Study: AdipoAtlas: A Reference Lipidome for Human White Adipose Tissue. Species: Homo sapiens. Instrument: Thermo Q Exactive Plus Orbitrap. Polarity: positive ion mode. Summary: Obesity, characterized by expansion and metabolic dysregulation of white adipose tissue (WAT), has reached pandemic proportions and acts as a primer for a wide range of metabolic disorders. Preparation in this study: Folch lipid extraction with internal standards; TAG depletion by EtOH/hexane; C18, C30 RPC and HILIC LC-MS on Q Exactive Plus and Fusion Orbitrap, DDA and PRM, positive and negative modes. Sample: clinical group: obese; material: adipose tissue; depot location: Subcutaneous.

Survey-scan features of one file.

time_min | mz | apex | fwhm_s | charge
1.46 | 433.205 | 5.0e5 | 2 | -
1.46 | 189.114 | 4.9e5 | 7 | -
1.46 | 156.113 | 4.5e5 | 16 | -
1.46 | 936.706 | 4.5e5 | 4 | 1
1.46 | 864.626 | 4.4e5 | 3 | -
1.47 | 161.082 | 2.0e6 | 4 | 1
1.47 | 202.109 | 9.0e5 | 6 | -
1.47 | 183.138 | 7.9e5 | 6 | -
1.47 | 216.125 | 5.2e5 | 5 | -
1.47 | 177.077 | 4.9e5 | 19 | -
1.47 | 162.103 | 4.7e5 | 4 | -
1.49 | 766.539 | 1.6e6 | 8 | -
1.52 | 441.832 | 8.5e5 | 15 | -
1.52 | 216.160 | 4.4e5 | 8 | -
1.53 | 409.184 | 2.2e6 | 2 | -
1.53 | 416.286 | 8.6e5 | 2 | -
1.53 | 374.239 | 5.7e5 | 13 | -
1.53 | 246.243 | 4.6e5 | 13 | -
1.54 | 448.338 | 8.2e5 | 15 | 2
1.54 | 155.129 | 7.4e5 | 3 | -
1.58 | 167.093 | 9.2e5 | 9 | -
1.58 | 156.077 | 7.5e5 | 4 | -
1.58 | 219.136 | 6.0e5 | 12 | -
1.59 | 192.125 | 1.5e6 | 17 | -
1.59 | 190.109 | 1.2e6 | 9 | -
1.59 | 217.120 | 6.3e5 | 7 | -
1.60 | 393.210 | 3.2e6 | 3 | 1
1.60 | 521.258 | 2.4e6 | 3 | 1
1.60 | 453.210 | 2.2e6 | 3 | 1
1.60 | 409.184 | 1.2e6 | 2 | -
1.60 | 283.202 | 8.8e5 | 11 | 1
1.60 | 211.133 | 7.9e5 | 8 | -
1.60 | 537.232 | 5.0e5 | 5 | -
1.60 | 477.231 | 4.9e5 | 4 | -
1.61 | 470.333 | 2.2e6 | 11 | 2
1.61 | 512.845 | 1.2e6 | 13 | -
1.61 | 627.535 | 6.9e5 | 10 | 1
1.61 | 484.349 | 6.7e5 | 12 | 2
1.62 | 480.335 | 2.2e6 | 7 | 1
1.62 | 350.196 | 1.4e6 | 8 | 1
1.62 | 505.390 | 1.3e6 | 9 | 2
1.62 | 744.511 | 7.4e5 | 6 | 2
1.62 | 415.254 | 5.4e5 | 11 | -
1.62 | 781.041 | 5.4e5 | 6 | -
1.62 | 786.566 | 5.3e5 | 5 | 1
1.62 | 904.592 | 5.0e5 | 10 | 1
1.64 | 512.344 | 1.9e6 | 14 | -
1.65 | 158.973 | 2.1e6 | 6 | -
1.65 | 202.994 | 1.9e6 | 43 | -
1.65 | 463.343 | 1.4e6 | 9 | 2
1.65 | 480.837 | 1.0e6 | 7 | -
1.65 | 270.218 | 8.3e5 | 6 | -
1.65 | 491.375 | 8.3e5 | 7 | 2
1.65 | 548.372 | 7.7e5 | 6 | 2
1.65 | 278.186 | 7.1e5 | 8 | 2
1.65 | 162.969 | 6.6e5 | 5 | -
1.65 | 418.265 | 6.2e5 | 12 | -
1.65 | 470.351 | 6.8e5 | 11 | 2
1.66 | 158.093 | 9.5e5 | 2 | -
1.70 | 161.082 | 1.4e6 | 3 | -
1.70 | 165.077 | 1.2e6 | 4 | -
1.70 | 179.093 | 1.0e6 | 4 | -
1.70 | 175.098 | 8.8e5 | 4 | -
1.70 | 202.109 | 7.5e5 | 4 | -
1.70 | 188.093 | 5.4e5 | 4 | -
1.70 | 169.145 | 4.5e5 | 3 | -
1.72 | 296.171 | 2.6e6 | 5 | 1
1.72 | 453.210 | 2.4e6 | 2 | -
1.72 | 203.996 | 6.7e5 | 24 | -
1.72 | 460.312 | 6.3e5 | 2 | -
1.72 | 171.102 | 5.8e5 | 14 | -
1.73 | 183.062 | 1.9e6 | 29 | -
1.73 | 492.346 | 1.8e6 | 7 | 2
1.73 | 169.086 | 1.5e6 | 7 | 1
1.73 | 527.404 | 1.3e6 | 9 | 2
1.73 | 176.023 | 1.1e6 | 26 | -
1.73 | 201.072 | 9.9e5 | 17 | 1
1.73 | 217.050 | 8.7e5 | 11 | -
1.73 | 766.524 | 8.5e5 | 13 | 2
1.73 | 161.968 | 8.3e5 | 17 | -
1.73 | 506.362 | 5.5e5 | 5 | 2
1.73 | 802.553 | 5.3e5 | 5 | -
1.73 | 367.208 | 5.2e5 | 12 | -
1.73 | 499.336 | 5.0e5 | 5 | 2
1.73 | 511.304 | 4.9e5 | 5 | -
1.73 | 218.010 | 4.7e5 | 4 | -
1.74 | 534.357 | 2.0e6 | 9 | 2
1.74 | 193.986 | 1.1e6 | 26 | -
1.74 | 780.539 | 5.0e5 | 10 | 1
1.75 | 197.079 | 7.9e5 | 11 | -
1.75 | 153.091 | 5.2e5 | 15 | -
1.76 | 209.078 | 5.9e5 | 9 | -
1.76 | 223.064 | 4.4e5 | 8 | -
1.77 | 340.197 | 2.1e6 | 5 | 1
1.77 | 581.258 | 6.6e5 | 3 | -
1.78 | 157.086 | 1.7e6 | 9 | 1
1.79 | 502.348 | 1.8e6 | 9 | 2
1.79 | 161.082 | 1.4e6 | 5 | -
1.79 | 485.356 | 9.7e5 | 10 | 2
1.79 | 834.682 | 7.8e5 | 5 | 1
